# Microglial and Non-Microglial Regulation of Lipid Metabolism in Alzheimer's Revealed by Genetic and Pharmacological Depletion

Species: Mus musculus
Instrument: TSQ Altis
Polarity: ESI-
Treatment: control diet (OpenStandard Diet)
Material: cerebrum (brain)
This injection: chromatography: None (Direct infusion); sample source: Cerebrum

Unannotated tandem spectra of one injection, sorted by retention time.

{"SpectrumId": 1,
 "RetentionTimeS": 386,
 "data": [[550.457, 100], [551.560, 32], [564.563, 61], [565.485, 33], [599.264, 6], [646.617, 22], [666.349, 5], [667.418, 17], [669.502, 9], [677.588, 11]]}

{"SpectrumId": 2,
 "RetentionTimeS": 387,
 "data": [[548.583, 5], [550.413, 98], [551.645, 24], [553.250, 7], [564.465, 100], [565.589, 28], [589.167, 7], [621.750, 8], [646.378, 11], [647.303, 7]]}

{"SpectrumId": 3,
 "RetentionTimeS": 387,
 "data": [[513.500, 4], [514.160, 15], [550.455, 100], [564.449, 78], [565.325, 20], [620.671, 17], [635.667, 7], [646.482, 15], [649.495, 8], [659.250, 7]]}

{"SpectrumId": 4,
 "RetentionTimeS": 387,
 "data": [[503.003, 6], [531.488, 8], [550.401, 72], [551.124, 9], [564.495, 100], [565.469, 14], [566.349, 5], [646.412, 14], [667.502, 14]]}

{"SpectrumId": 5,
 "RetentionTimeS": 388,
 "data": [[550.524, 74], [551.608, 5], [552.168, 7], [564.477, 100], [565.130, 20], [565.693, 9], [593.583, 9], [644.750, 6], [646.534, 9], [648.751, 12]]}

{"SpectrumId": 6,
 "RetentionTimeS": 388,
 "data": [[511.000, 7], [536.419, 6], [543.003, 7], [550.418, 100], [551.491, 34], [553.555, 15], [558.426, 4], [564.481, 80], [565.506, 38], [579.250, 6], [592.417, 17], [593.587, 13], [620.871, 5], [646.557, 24], [647.452, 6]]}

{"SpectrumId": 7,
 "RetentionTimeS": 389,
 "data": [[550.511, 44], [551.414, 21], [564.482, 100], [565.511, 18], [606.421, 5], [611.084, 5], [646.702, 7], [647.417, 5]]}

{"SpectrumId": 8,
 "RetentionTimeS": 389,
 "data": [[550.459, 60], [551.202, 5], [562.500, 9], [564.495, 100], [565.464, 15], [619.250, 11], [647.619, 9]]}

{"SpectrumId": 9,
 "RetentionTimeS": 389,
 "data": [[530.168, 9], [550.450, 100], [551.544, 7], [564.400, 66], [565.364, 33], [574.334, 8], [581.500, 10], [592.251, 8], [646.714, 9], [647.364, 11], [675.503, 5]]}

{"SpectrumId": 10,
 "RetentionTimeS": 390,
 "data": [[550.419, 100], [551.492, 14], [552.833, 4], [564.486, 91], [565.496, 42], [646.570, 11], [647.750, 6], [655.502, 4]]}

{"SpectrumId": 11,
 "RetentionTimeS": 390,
 "data": [[550.453, 47], [551.535, 6], [564.479, 100], [565.364, 20], [566.705, 5], [644.750, 7], [646.666, 9], [647.918, 9], [667.584, 4]]}

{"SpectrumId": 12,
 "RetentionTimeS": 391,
 "data": [[550.435, 100], [564.518, 68], [565.501, 18], [607.333, 5], [618.668, 11], [634.732, 5], [646.505, 34], [647.661, 15], [648.701, 6]]}
